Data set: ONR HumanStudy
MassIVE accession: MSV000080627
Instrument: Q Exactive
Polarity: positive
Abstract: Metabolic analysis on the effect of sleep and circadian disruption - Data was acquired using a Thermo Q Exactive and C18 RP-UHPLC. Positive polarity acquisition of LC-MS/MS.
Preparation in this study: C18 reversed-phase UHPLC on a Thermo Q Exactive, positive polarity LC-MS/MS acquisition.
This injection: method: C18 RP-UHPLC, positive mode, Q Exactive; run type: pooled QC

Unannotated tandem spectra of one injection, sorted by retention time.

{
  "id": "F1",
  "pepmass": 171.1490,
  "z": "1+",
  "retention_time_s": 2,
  "mass": [72.045,89.071,97.007,99.003,122.019,130.966,132.004,148.018,148.977,150.014,171.149],
  "abundance": [0.04,0.05,0.03,0.03,0.24,0.10,0.09,0.04,1.00,0.43,0.07]
}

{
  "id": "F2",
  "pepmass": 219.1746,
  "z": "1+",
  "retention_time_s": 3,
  "mass": [84.960,90.977,154.030,156.976,172.954,174.985,179.993,190.954,196.006,197.983,198.003,198.021,219.174],
  "abundance": [0.05,0.06,0.04,0.05,0.12,0.77,0.05,0.03,0.03,0.06,1.00,0.45,0.27]
}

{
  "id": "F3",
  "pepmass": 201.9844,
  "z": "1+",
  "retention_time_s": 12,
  "mass": [55.935,88.968,90.948,121.958,121.966,128.951,129.953,131.974,146.961,147.963,150.975,151.979,158.961,181.003],
  "abundance": [0.05,0.09,0.06,0.07,0.14,0.30,0.07,0.06,0.21,0.05,1.00,0.07,0.08,0.05]
}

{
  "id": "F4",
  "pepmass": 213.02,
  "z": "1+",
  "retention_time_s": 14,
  "mass": [88.968,105.935,113.964,123.945,128.951,146.961,148.977,149.961,162.993,164.991,167.971,172.977,191.024,213.020],
  "abundance": [0.11,0.15,0.13,0.14,1.00,0.71,0.28,0.20,0.69,0.23,0.10,0.14,0.13,0.38]
}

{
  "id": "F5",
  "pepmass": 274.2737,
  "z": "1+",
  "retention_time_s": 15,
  "mass": [84.960,99.987,117.997,202.894,206.979,210.950,211.984,228.909,228.961,229.995,237.908,251.924,252.921,274.273],
  "abundance": [0.44,0.35,0.26,0.18,0.12,1.00,0.20,0.13,0.40,0.14,0.39,0.27,0.32,0.73]
}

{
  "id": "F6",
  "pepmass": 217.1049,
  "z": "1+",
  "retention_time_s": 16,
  "mass": [113.964,128.951,131.976,134.956,146.961,150.976,152.941,152.964,153.939,176.972,193.003,194.985,195.004,217.104],
  "abundance": [0.03,0.10,0.03,0.03,0.07,0.03,0.03,0.11,0.04,0.05,0.04,0.03,0.14,1.00]
}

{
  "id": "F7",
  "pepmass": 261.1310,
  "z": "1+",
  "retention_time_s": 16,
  "mass": [84.960,116.054,121.959,121.967,148.977,150.976,187.885,189.884,213.015,237.909,238.916,238.945,239.908,261.131],
  "abundance": [0.03,0.01,0.03,0.03,0.05,0.01,0.03,0.03,0.04,0.16,0.05,0.02,0.16,1.00]
}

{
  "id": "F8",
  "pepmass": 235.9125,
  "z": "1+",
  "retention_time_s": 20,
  "mass": [109.959,153.860,153.948,171.961,172.980,185.997,189.881,190.997,191.879,212.897,213.012,213.922,214.014,214.896],
  "abundance": [0.60,0.08,0.41,0.33,0.10,0.12,1.00,0.11,0.18,0.96,0.35,0.21,0.12,0.17]
}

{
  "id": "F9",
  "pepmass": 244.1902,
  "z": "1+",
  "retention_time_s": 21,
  "mass": [81.070,83.086,95.085,107.086,121.966,123.966,163.148,180.175,181.159,195.004,221.865,222.975,226.180,227.183],
  "abundance": [0.08,0.10,0.08,0.07,0.10,0.06,0.15,0.28,0.06,0.16,0.09,0.06,1.00,0.20]
}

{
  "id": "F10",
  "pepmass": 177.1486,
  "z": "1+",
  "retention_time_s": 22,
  "mass": [55.935,59.050,60.053,84.960,88.021,88.968,128.951,146.961,169.977],
  "abundance": [0.06,1.00,0.05,0.06,0.06,0.09,0.36,0.25,0.06]
}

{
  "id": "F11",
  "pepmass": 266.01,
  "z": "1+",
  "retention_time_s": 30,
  "mass": [73.029,84.960,98.985,125.955,172.980,219.857,220.906,221.856,221.908,223.981,224.979,226.958,238.919,244.964],
  "abundance": [0.05,0.04,0.04,0.04,0.05,0.06,0.28,0.04,0.04,0.14,1.00,0.13,0.05,0.04]
}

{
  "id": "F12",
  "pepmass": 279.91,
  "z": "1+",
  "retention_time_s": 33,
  "mass": [84.960,102.970,149.023,150.028,206.893,212.907,213.923,214.926,215.924,228.912,230.913,234.956,256.918,257.971],
  "abundance": [0.59,0.15,1.00,0.12,0.15,0.12,0.15,0.19,0.19,0.11,0.13,0.14,0.24,0.14]
}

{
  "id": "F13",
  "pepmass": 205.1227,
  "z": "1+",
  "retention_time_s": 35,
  "mass": [113.964,115.964,121.028,123.956,123.966,128.951,131.974,133.975,141.980,146.962,149.060,163.940,176.972,205.122],
  "abundance": [0.38,0.31,0.30,0.17,0.13,0.19,0.21,0.11,0.10,0.13,0.93,0.10,0.12,1.00]
}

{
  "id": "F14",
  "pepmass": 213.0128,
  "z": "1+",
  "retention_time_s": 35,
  "mass": [105.935,113.964,123.947,127.969,128.951,130.960,146.961,148.970,148.979,149.961,150.965,162.993,167.972,172.977],
  "abundance": [0.14,0.14,0.13,0.22,1.00,0.20,0.75,0.40,0.24,0.36,0.18,0.31,0.21,0.23]
}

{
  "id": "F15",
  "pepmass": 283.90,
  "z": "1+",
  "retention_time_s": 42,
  "mass": [84.960,102.971,121.967,123.966,158.963,170.882,214.922,216.903,220.908,232.924,234.915,242.948,260.920,261.879],
  "abundance": [1.00,0.12,0.69,0.41,0.36,0.16,0.14,0.24,0.14,0.31,0.13,0.67,0.46,0.65]
}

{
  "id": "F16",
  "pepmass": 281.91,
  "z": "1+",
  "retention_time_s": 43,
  "mass": [84.960,102.971,121.966,194.946,212.899,214.903,214.923,216.903,217.962,230.910,231.903,234.956,236.891,242.947],
  "abundance": [1.00,0.15,0.42,0.14,0.17,0.15,0.25,0.14,0.19,0.20,0.19,0.22,0.34,0.16]
}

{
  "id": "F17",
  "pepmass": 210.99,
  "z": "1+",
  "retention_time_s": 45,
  "mass": [88.952,125.970,126.973,127.969,130.960,147.990,148.970,148.981,160.989,162.993,169.960,171.959,187.971,188.984],
  "abundance": [0.42,1.00,0.18,0.53,0.15,0.14,0.39,0.14,0.14,0.41,0.30,0.16,0.29,0.33]
}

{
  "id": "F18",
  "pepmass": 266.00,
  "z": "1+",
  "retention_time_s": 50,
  "mass": [84.960,121.967,123.966,216.894,220.909,221.855,223.978,224.978,226.954,234.904,237.907,242.872,244.886,244.967],
  "abundance": [0.17,0.24,0.09,0.23,0.15,0.09,0.29,1.00,0.16,0.13,0.16,0.09,0.45,0.12]
}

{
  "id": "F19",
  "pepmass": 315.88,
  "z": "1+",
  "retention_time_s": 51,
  "mass": [84.961,121.968,123.965,148.979,187.903,248.901,263.876,265.870,266.915,281.865,291.871,292.874,293.868,293.900],
  "abundance": [0.34,0.36,0.22,0.23,0.14,0.49,0.27,0.47,0.34,0.31,0.29,0.23,1.00,0.31]
}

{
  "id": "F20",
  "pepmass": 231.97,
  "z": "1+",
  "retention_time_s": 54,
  "mass": [84.960,105.963,107.960,128.952,149.955,151.949,167.965,169.960,187.886,194.941,208.956,210.899,210.954,226.965],
  "abundance": [0.39,0.80,0.32,0.22,0.68,0.25,0.47,0.23,0.39,0.25,1.00,0.48,0.48,0.21]
}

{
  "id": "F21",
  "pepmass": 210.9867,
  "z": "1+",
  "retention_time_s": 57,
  "mass": [84.960,88.953,125.970,127.969,139.018,147.968,148.977,160.991,162.992,169.960,186.965,187.970,188.987,193.932],
  "abundance": [0.26,0.18,1.00,0.50,0.19,0.16,0.27,0.16,0.35,0.32,0.25,0.35,0.20,0.17]
}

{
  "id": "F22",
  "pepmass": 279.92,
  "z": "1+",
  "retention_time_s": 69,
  "mass": [84.960,102.970,149.023,184.903,200.918,210.898,212.899,214.926,215.923,228.909,230.910,234.956,256.911,257.971],
  "abundance": [1.00,0.17,0.40,0.13,0.27,0.25,0.33,0.14,0.13,0.50,0.55,0.18,0.16,0.17]
}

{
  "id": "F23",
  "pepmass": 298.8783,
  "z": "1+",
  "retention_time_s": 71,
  "mass": [84.960,121.967,148.978,197.894,208.947,212.899,215.905,226.954,230.911,248.943,253.881,257.897,258.898,276.901],
  "abundance": [1.00,0.13,0.15,0.25,0.15,0.29,0.30,0.51,0.31,0.15,0.63,0.13,0.31,0.82]
}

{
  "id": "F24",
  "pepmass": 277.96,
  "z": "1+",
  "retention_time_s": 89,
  "mass": [55.935,84.960,149.023,183.912,201.923,204.892,210.897,213.922,214.923,228.908,231.933,236.942,253.881,254.918],
  "abundance": [0.10,0.23,0.22,0.16,0.14,0.18,0.31,1.00,0.09,0.35,0.27,0.16,0.06,0.34]
}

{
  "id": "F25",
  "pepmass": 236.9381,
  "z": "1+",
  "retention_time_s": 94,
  "mass": [55.935,183.912,185.997,189.881,191.879,201.923,203.938,212.897,213.923,214.006,214.896,214.923,231.933,236.942],
  "abundance": [0.24,0.30,0.42,0.13,0.14,0.29,0.16,0.12,1.00,0.16,0.12,0.12,0.14,0.11]
}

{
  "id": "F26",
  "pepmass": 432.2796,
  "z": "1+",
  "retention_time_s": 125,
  "mass": [87.045,89.060,133.086,177.112,391.828,415.261,416.262],
  "abundance": [0.04,1.00,0.70,0.19,0.04,0.13,0.03]
}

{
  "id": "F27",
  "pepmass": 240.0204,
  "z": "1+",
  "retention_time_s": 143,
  "mass": [104.049,123.966,159.971,177.956,177.982,187.996,188.999,194.944,199.996,211.012,216.005,217.006,217.959,218.010],
  "abundance": [0.21,0.06,0.06,0.17,0.05,1.00,0.20,0.32,0.14,0.11,0.35,0.09,0.28,0.07]
}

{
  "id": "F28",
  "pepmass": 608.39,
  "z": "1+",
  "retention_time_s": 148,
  "mass": [73.047,87.044,89.060,91.057,133.086,167.057,172.001,177.114,221.142,239.098,285.011,299.065,355.070,376.196],
  "abundance": [0.07,0.05,1.00,0.31,0.56,0.09,0.05,0.10,0.06,0.21,0.10,0.18,0.52,0.05]
}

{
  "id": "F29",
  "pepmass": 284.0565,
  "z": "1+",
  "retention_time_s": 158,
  "mass": [84.960,90.948,121.967,123.965,164.984,187.006,225.024,243.033,244.938,260.918,261.041,261.878,262.049,262.924],
  "abundance": [0.23,0.06,0.08,0.06,0.08,0.07,0.06,0.07,0.07,0.05,1.00,0.14,0.16,0.05]
}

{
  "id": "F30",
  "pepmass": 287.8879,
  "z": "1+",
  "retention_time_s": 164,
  "mass": [84.960,90.977,192.913,220.907,224.930,226.897,237.886,237.908,248.904,255.921,264.875,265.906,266.915,267.058],
  "abundance": [0.62,0.09,0.14,0.15,0.30,0.32,0.12,1.00,0.31,0.11,0.23,0.26,0.21,0.41]
}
